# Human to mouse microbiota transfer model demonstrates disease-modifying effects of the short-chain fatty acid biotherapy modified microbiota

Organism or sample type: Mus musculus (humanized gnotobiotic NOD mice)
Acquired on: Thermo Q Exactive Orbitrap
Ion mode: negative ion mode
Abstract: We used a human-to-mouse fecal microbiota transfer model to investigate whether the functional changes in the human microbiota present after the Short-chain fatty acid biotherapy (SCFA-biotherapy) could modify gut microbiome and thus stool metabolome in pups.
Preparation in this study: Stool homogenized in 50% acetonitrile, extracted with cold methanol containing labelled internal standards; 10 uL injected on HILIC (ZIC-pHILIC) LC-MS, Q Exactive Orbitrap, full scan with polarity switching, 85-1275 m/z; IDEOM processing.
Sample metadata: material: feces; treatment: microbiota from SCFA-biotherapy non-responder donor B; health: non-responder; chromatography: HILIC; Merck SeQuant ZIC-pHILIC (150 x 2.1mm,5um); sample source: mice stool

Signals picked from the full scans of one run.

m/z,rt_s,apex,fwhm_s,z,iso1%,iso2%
184.0434,542,8.6e5,22,-,-,-
130.0508,542,8.1e5,32,-,-,-
232.1185,542,7.7e5,50,-,-,-
150.0420,542,5.0e5,18,-,-,-
171.0660,542,5.0e5,146,-,-,-
392.1815,542,4.4e5,15,-,-,-
557.1654,542,4.3e5,25,-,-,-
290.0967,542,4.2e5,25,-,-,-
253.1306,542,3.7e5,10,-,-,-
364.1502,542,2.8e5,5,-,-,-
239.0406,543,3.1e6,13,-,-,-
133.0581,543,7.8e5,25,-,-,-
229.0978,543,6.2e5,19,-,-,-
219.7402,543,5.0e5,16,-,-,-
415.1718,543,4.6e5,21,-,-,-
85.0292,543,4.4e5,25,-,-,-
276.0870,543,4.0e5,30,-,-,-
97.0292,543,3.1e5,28,-,-,-
273.0759,543,2.7e5,17,-,-,-
147.0661,544,2.0e6,52,-,-,-
230.0290,544,5.7e5,18,-,-,-
363.0733,544,5.4e5,9,-,-,-
432.1502,544,4.0e5,54,-,-,-
122.0659,544,4.0e5,94,-,-,-
349.1402,544,3.6e5,21,-,-,-
191.0825,544,2.9e5,6,-,-,-
157.1232,544,2.7e5,11,-,-,-
159.0296,545,1.9e6,21,-,-,-
133.0505,545,1.2e6,52,-,-,-
267.1095,545,1.1e6,15,-,-,-
660.3203,545,8.6e5,16,-,-,-
207.1023,545,7.0e5,55,-,-,-
209.0818,545,5.9e5,9,-,-,-
398.1678,545,4.3e5,18,-,-,-
341.1328,545,4.1e5,8,-,-,-
228.1349,545,4.1e5,11,-,-,-
214.0959,545,4.0e5,8,-,-,-
357.0986,545,3.2e5,25,-,-,-
283.0474,545,2.9e5,12,-,-,-
330.1575,545,2.9e5,7,-,-,-
198.0878,545,2.9e5,11,-,-,-
258.1554,545,2.8e5,7,-,-,-
330.1146,546,2.3e6,21,2,32,-
177.0611,546,1.5e6,13,-,-,-
355.0862,546,1.1e6,10,-,-,-
266.1027,546,1.1e6,33,-,-,-
177.0752,546,6.6e5,14,-,-,-
437.1562,546,4.3e5,40,-,-,-
447.1136,546,4.0e5,14,-,-,-
115.0033,546,3.1e5,15,-,-,-
90.9711,546,2.9e5,10,-,-,-
269.1123,546,2.9e5,15,-,-,-
94.9804,547,2.1e6,264,-,-,-
269.1495,547,1.1e6,15,-,-,-
349.1612,547,5.1e5,65,-,-,-
603.2516,547,3.9e5,13,-,-,-
360.1279,547,3.9e5,16,-,-,-
464.1412,547,2.8e5,5,-,-,-
517.3164,547,2.7e5,8,-,-,-
295.1298,548,1.1e6,84,-,-,-
833.8758,548,7.2e5,17,2,79,-
294.1456,548,5.9e5,18,-,-,-
223.1336,548,4.7e5,43,-,-,-
249.0985,548,3.8e5,13,-,-,-
388.1716,548,3.8e5,7,-,-,-
234.0627,548,2.3e6,17,-,-,-
256.1301,548,9.0e5,16,-,-,-
156.0301,548,5.4e5,17,-,-,-
276.1008,548,4.2e5,26,-,-,-
153.0560,548,4.2e5,35,-,-,-
198.0406,548,3.8e5,23,-,-,-
199.0710,548,3.8e5,13,-,-,-
810.3982,548,3.3e5,18,-,-,-
269.7959,548,3.2e5,7,-,-,-
283.5657,549,9.6e5,17,2,42,-
405.1974,549,5.0e5,19,-,-,-
170.0649,549,4.8e5,17,-,-,-
232.0642,549,3.3e5,10,-,-,-
240.0987,549,3.3e5,49,-,-,-
427.1724,549,2.8e5,9,-,-,-
329.6565,550,7.8e5,14,-,-,-
178.0179,550,7.4e5,15,-,-,-
314.1232,550,6.0e5,41,-,-,-
178.0869,550,4.7e5,16,-,-,-
211.0720,550,3.6e5,59,-,-,-
148.0766,551,1.2e6,15,-,-,-
333.0282,551,3.8e5,19,-,-,-
129.0555,551,3.4e5,30,-,-,-
171.5876,551,2.9e5,9,-,-,-
211.0280,552,1.1e6,15,-,-,-
347.1244,552,9.9e5,21,-,-,-
221.0124,552,8.8e5,13,-,-,-
205.0352,552,7.7e5,18,-,-,-
291.0540,552,6.2e5,14,-,-,-
120.0452,552,5.1e5,20,-,-,-
376.1519,552,4.5e5,10,-,-,-
122.0245,552,3.3e5,36,-,-,-
359.1236,552,2.8e5,8,-,-,-
537.1241,553,2.3e6,15,1,28,-
268.0590,553,2.1e6,17,2,27,-
191.0559,553,1.9e6,30,-,-,-
144.0664,553,1.1e6,37,-,-,-
809.3954,553,7.2e5,16,-,-,-
212.0926,553,6.9e5,29,-,-,-
344.1820,553,6.2e5,17,-,-,-
232.0282,553,4.6e5,37,-,-,-
203.0926,553,4.1e5,82,-,-,-
280.0943,553,3.5e5,10,-,-,-
231.0416,553,3.0e5,5,-,-,-
404.1945,554,2.2e6,17,2,46,-
175.0246,554,2.0e6,14,-,-,-
269.4617,554,6.3e5,17,-,-,-
331.1627,554,6.1e5,29,-,-,-
834.8781,554,3.1e5,14,-,-,-
151.0511,554,3.0e5,19,-,-,-
317.0863,554,2.8e5,27,-,-,-
179.0348,555,2.7e6,20,-,-,-
191.0017,555,1.7e6,14,-,-,-
305.1602,555,4.2e5,69,-,-,-
112.0402,555,4.0e5,35,-,-,-
358.1503,555,3.7e5,22,-,-,-
352.1036,555,3.2e5,24,-,-,-
388.1715,555,3.0e5,6,-,-,-
299.1501,555,2.7e5,39,-,-,-
307.0494,556,1.2e6,15,-,-,-
377.1559,556,9.7e5,48,-,-,-
599.1504,556,6.7e5,32,-,-,-
248.0564,556,4.9e5,13,-,-,-
167.0017,556,3.4e5,9,-,-,-
238.0830,557,2.0e6,20,-,-,-
174.0559,557,7.9e5,13,-,-,-
181.0980,557,2.8e5,14,-,-,-
134.0471,558,2.3e6,17,-,-,-
114.0558,558,1.6e6,22,-,-,-
371.2182,558,1.1e6,50,1,23,-
236.1036,558,1.1e6,16,-,-,-
222.9739,558,4.1e5,10,-,-,-
326.0877,558,3.6e5,34,-,-,-
267.1353,558,3.2e5,15,-,-,-
184.0613,558,1.4e6,18,-,-,-
150.0558,558,9.4e5,32,-,-,-
210.0405,558,6.8e5,14,-,-,-
251.0229,558,5.8e5,15,-,-,-
390.0497,558,5.5e5,16,-,-,-
191.0824,558,5.5e5,17,-,-,-
179.0558,558,3.3e5,66,-,-,-
284.1259,558,3.1e5,19,-,-,-
598.1484,559,2.2e6,45,-,-,-
182.0457,559,1.3e6,15,-,-,-
235.0704,559,8.0e5,15,-,-,-
369.0490,559,6.0e5,12,-,-,-
407.1571,559,5.2e5,12,-,-,-
282.0612,559,3.9e5,19,-,-,-
166.0177,559,3.8e5,15,-,-,-
265.1192,559,3.7e5,40,-,-,-
261.0868,559,3.7e5,22,-,-,-
374.1571,559,3.2e5,19,-,-,-
705.3396,559,2.8e5,6,-,-,-
283.0810,559,2.6e5,11,-,-,-
190.0178,560,2.4e6,18,1,11,-
216.0508,560,1.1e6,39,-,-,-
208.0614,560,5.5e5,65,-,-,-
370.1133,560,5.5e5,39,-,-,-
327.1675,560,5.1e5,20,-,-,-
335.0606,560,3.3e5,12,-,-,-
329.0592,560,3.3e5,8,-,-,-
216.0776,560,3.1e5,15,-,-,-
90.9711,560,2.8e5,7,-,-,-
239.1034,561,6.3e5,18,-,-,-
166.0699,561,4.4e5,28,-,-,-
413.1590,561,3.9e5,25,-,-,-
229.0824,561,3.8e5,88,-,-,-
415.1720,561,3.3e5,23,-,-,-
192.0665,561,3.0e5,15,-,-,-
123.0562,562,4.1e5,25,-,-,-
384.1289,562,4.0e5,30,-,-,-
299.1243,562,2.8e5,7,-,-,-
276.0733,563,2.7e6,17,1,11,-
173.0929,563,5.4e5,24,-,-,-
359.0978,563,5.2e5,35,-,-,-
332.0985,563,4.6e5,23,-,-,-
121.0293,564,1.0e6,20,-,-,-
121.0581,564,8.9e5,17,-,-,-
195.0773,564,8.1e5,25,-,-,-
260.0770,564,3.9e5,9,-,-,-
231.0873,564,3.7e5,48,-,-,-
227.0228,564,3.6e5,20,-,-,-
799.1707,564,3.5e5,22,-,-,-
273.0616,565,1.8e6,23,-,-,-
332.0776,565,1.3e6,18,1,22,-
316.0342,565,3.8e5,10,-,-,-
242.1040,565,3.3e5,15,-,-,-
212.0563,566,2.1e6,24,-,-,-
223.1085,566,1.0e6,21,-,-,-
116.0715,566,8.3e5,25,-,-,-
240.0280,566,7.2e5,15,-,-,-
387.1407,566,5.6e5,72,-,-,-
159.0773,566,3.8e5,25,-,-,-
185.1055,566,3.7e5,45,-,-,-
153.0375,566,3.3e5,12,-,-,-
213.0514,567,2.1e6,18,-,-,-
399.0814,567,9.3e5,21,-,-,-
430.0652,567,7.2e5,15,-,-,-
225.0397,567,7.1e5,19,-,-,-
253.1305,567,3.7e5,21,-,-,-
121.0406,567,2.9e5,33,-,-,-
323.1362,568,2.3e6,48,-,-,-
201.0513,568,5.0e5,11,-,-,-
181.0338,568,3.3e5,13,-,-,-
225.0514,568,2.8e5,5,-,-,-
204.0511,568,1.7e6,21,-,-,-
348.0936,568,3.6e5,13,-,-,-
381.1304,568,3.4e5,35,-,-,-
340.1394,568,2.8e5,12,-,-,-
368.1199,568,2.8e5,8,-,-,-
242.0248,568,2.8e5,10,-,-,-
135.0450,569,1.0e6,30,-,-,-
358.1133,569,6.1e5,32,-,-,-
214.1194,569,5.6e5,11,-,-,-
343.1504,569,4.9e5,26,-,-,-
186.0406,569,4.4e5,41,-,-,-
399.5838,569,4.2e5,25,-,-,-
271.1303,569,3.7e5,44,-,-,-
203.0325,569,3.2e5,14,-,-,-
126.0195,570,2.4e6,17,-,-,-
267.0475,570,1.0e6,22,-,-,-
213.0879,570,9.0e5,19,-,-,-
144.1028,570,8.2e5,22,-,-,-
186.0488,570,7.7e5,21,-,-,-
163.0399,570,7.5e5,14,-,-,-
123.0450,570,7.2e5,17,-,-,-
386.1094,570,5.3e5,12,-,-,-
291.0967,570,5.1e5,32,-,-,-
221.0457,570,4.7e5,15,-,-,-
392.1459,570,3.7e5,13,-,-,-
164.0577,571,2.0e6,14,-,-,-
183.0659,571,1.3e6,17,-,-,-
145.0505,571,6.0e5,44,-,-,-
331.1492,571,3.8e5,11,-,-,-
246.0979,572,1.3e6,40,-,-,-
282.1097,572,8.5e5,59,-,-,-
278.0698,572,7.4e5,18,-,-,-
167.0348,572,7.0e5,25,-,-,-
162.0229,572,3.3e5,35,-,-,-
293.0334,572,3.0e5,15,-,-,-
242.0667,573,1.1e6,34,-,-,-
176.0562,573,8.1e5,44,-,-,-
187.0247,573,6.2e5,19,-,-,-
198.0229,573,5.9e5,15,-,-,-
87.0084,573,5.9e5,34,-,-,-
368.0986,573,3.7e5,29,-,-,-
291.0722,573,3.7e5,53,-,-,-
457.1816,573,3.6e5,14,-,-,-
249.0979,573,3.2e5,53,-,-,-
157.0140,573,2.9e5,23,-,-,-
231.0509,574,2.8e6,25,-,-,-
159.0297,574,1.6e6,17,-,-,-
268.0943,574,4.9e5,56,-,-,-
252.0870,574,4.4e5,35,-,-,-
324.1391,574,4.1e5,36,-,-,-
279.1346,574,3.9e5,15,-,-,-
479.2866,574,3.8e5,17,-,-,-
372.1293,574,3.4e5,13,-,-,-
403.1714,575,1.3e6,72,-,-,-
307.1296,575,1.3e6,17,-,-,-
270.1105,575,9.3e5,35,-,-,-
276.0510,575,4.8e5,23,-,-,-
112.0514,575,4.1e5,25,-,-,-
356.1475,576,6.7e5,22,-,-,-
229.0977,576,4.3e5,19,-,-,-
180.9811,576,4.2e5,21,-,-,-
246.0610,576,3.9e5,16,-,-,-
279.0177,576,2.8e5,7,-,-,-
190.0719,577,2.2e6,46,-,-,-
308.1344,577,5.2e5,15,-,-,-
320.0802,577,4.6e5,22,-,-,-
398.1447,577,3.6e5,28,-,-,-
175.0246,578,1.6e6,16,-,-,-
222.0774,578,1.6e6,16,-,-,-
329.1030,578,1.5e6,14,-,-,-
188.0562,578,9.3e5,33,-,-,-
110.9578,578,5.8e5,15,-,-,-
214.0355,578,4.6e5,29,-,-,-
342.1317,578,4.2e5,19,-,-,-
230.0754,578,3.2e5,24,-,-,-
100.0038,578,3.0e5,13,-,-,-
178.5952,578,2.7e5,12,-,-,-
203.1035,578,2.0e6,34,-,-,-
199.0721,578,9.6e5,19,-,-,-
164.0478,578,3.5e5,15,-,-,-
191.0196,578,3.5e5,23,-,-,-
402.1390,578,2.7e5,21,-,-,-
206.0125,579,4.9e5,21,-,-,-
280.0824,579,2.9e5,25,-,-,-
434.1674,579,2.9e5,10,-,-,-
256.1187,579,2.8e5,15,-,-,-
191.0017,580,1.2e6,15,-,-,-
236.0564,580,8.2e5,20,-,-,-
302.0873,580,7.3e5,54,-,-,-
198.0878,580,7.0e5,33,-,-,-
273.0872,580,5.6e5,13,-,-,-
408.1769,580,3.8e5,42,-,-,-
300.0724,580,3.5e5,23,-,-,-
210.0876,580,2.7e5,10,-,-,-
160.0613,581,2.0e6,39,-,-,-
245.0933,581,1.8e6,16,-,-,-
412.0547,581,5.4e5,14,-,-,-
368.1460,581,3.8e5,11,-,-,-
383.1564,581,3.4e5,9,-,-,-
178.0178,581,3.0e5,12,-,-,-
404.1713,581,2.9e5,20,-,-,-
226.4030,581,2.8e5,14,-,-,-
207.0170,582,8.8e5,12,-,-,-
299.1241,582,2.7e5,14,-,-,-
117.0192,582,2.7e5,16,-,-,-
659.3328,583,6.8e5,15,1,46,-
342.1668,583,6.1e5,26,-,-,-
291.1086,583,4.9e5,59,-,-,-
385.2563,583,4.1e5,55,-,-,-
206.9699,583,3.9e5,9,-,-,-
373.1125,583,3.6e5,51,-,-,-
220.0363,583,3.6e5,21,-,-,-
432.1500,583,3.1e5,21,-,-,-
386.1457,583,2.7e5,10,-,-,-
154.0508,584,2.3e6,20,1,13,-
89.0241,584,2.0e6,6,-,-,-
231.1236,584,1.8e6,45,-,-,-
207.0130,584,6.0e5,14,-,-,-
146.0457,584,5.5e5,34,-,-,-
238.0716,584,3.7e5,44,-,-,-
238.1083,584,3.6e5,64,-,-,-
352.1036,584,3.1e5,23,-,-,-
250.0385,584,2.8e5,14,-,-,-
254.1028,585,1.0e6,15,-,-,-
176.9860,585,6.8e5,12,-,-,-
246.0448,585,4.5e5,24,-,-,-
207.0232,585,4.0e5,13,-,-,-
127.8971,585,2.7e5,13,-,-,-
220.0642,586,7.7e5,20,-,-,-
466.0556,586,3.9e5,12,-,-,-
413.1651,586,3.4e5,20,-,-,-
333.0983,586,3.2e5,11,-,-,-
143.0347,587,1.3e6,35,-,-,-
229.1085,587,9.2e5,14,-,-,-
206.9807,587,7.8e5,11,-,-,-
477.1287,587,6.2e5,13,-,-,-
258.0513,588,1.5e6,17,-,-,-
375.1189,588,6.3e5,15,-,-,-
147.0569,588,4.7e5,55,-,-,-
331.1625,588,3.3e5,29,-,-,-
268.0461,588,3.2e5,9,-,-,-
394.1129,588,2.6e5,5,-,-,-
533.2568,588,5.7e5,16,-,-,-
451.0657,589,3.0e6,13,1,19,-
317.1030,589,8.8e5,18,-,-,-
290.1246,589,7.5e5,63,-,-,-
324.0227,589,3.8e5,20,-,-,-
183.1024,589,3.5e5,57,-,-,-
271.0456,589,3.4e5,13,-,-,-
318.1383,589,2.6e5,8,-,-,-
220.0821,590,1.5e6,29,-,-,-
193.0174,590,6.3e5,30,-,-,-
321.0823,590,4.9e5,62,-,-,-
135.0661,590,4.5e5,17,-,-,-
353.0330,590,3.4e5,11,-,-,-
342.0788,590,3.3e5,24,-,-,-
356.0984,590,3.0e5,49,-,-,-
210.9915,590,2.9e5,10,-,-,-
200.0563,591,2.2e6,39,-,-,-
251.1031,591,1.4e6,18,-,-,-
253.0829,591,6.6e5,22,-,-,-
412.1235,591,6.3e5,24,-,-,-
170.0457,591,5.6e5,34,-,-,-
327.0439,591,3.8e5,15,-,-,-
233.0122,591,3.6e5,15,-,-,-
505.7436,591,3.6e5,19,-,-,-
166.0777,591,3.5e5,10,-,-,-
389.1554,591,3.3e5,26,-,-,-
265.0823,591,2.9e5,14,-,-,-
328.0751,591,2.7e5,13,-,-,-
237.0982,592,4.6e5,41,-,-,-
181.0175,592,4.6e5,13,-,-,-
469.0756,592,4.6e5,12,-,-,-
282.0286,592,4.0e5,18,-,-,-
130.0507,592,3.5e5,21,-,-,-
260.0768,592,3.0e5,31,-,-,-
215.0660,592,2.9e5,22,-,-,-
204.0650,592,2.7e5,11,-,-,-
568.1376,593,1.1e6,38,-,-,-
303.1558,593,1.1e6,13,-,-,-
265.0442,593,8.9e5,13,-,-,-
306.0575,593,7.3e5,13,-,-,-
216.0335,593,7.0e5,17,-,-,-
194.0456,593,3.2e5,28,-,-,-
408.1388,593,3.2e5,9,-,-,-
164.0602,593,2.9e5,10,-,-,-
229.0352,593,2.8e5,5,-,-,-
193.0718,593,2.7e5,20,-,-,-
174.0986,594,2.5e6,15,-,-,-
327.0716,594,1.3e6,18,-,-,-
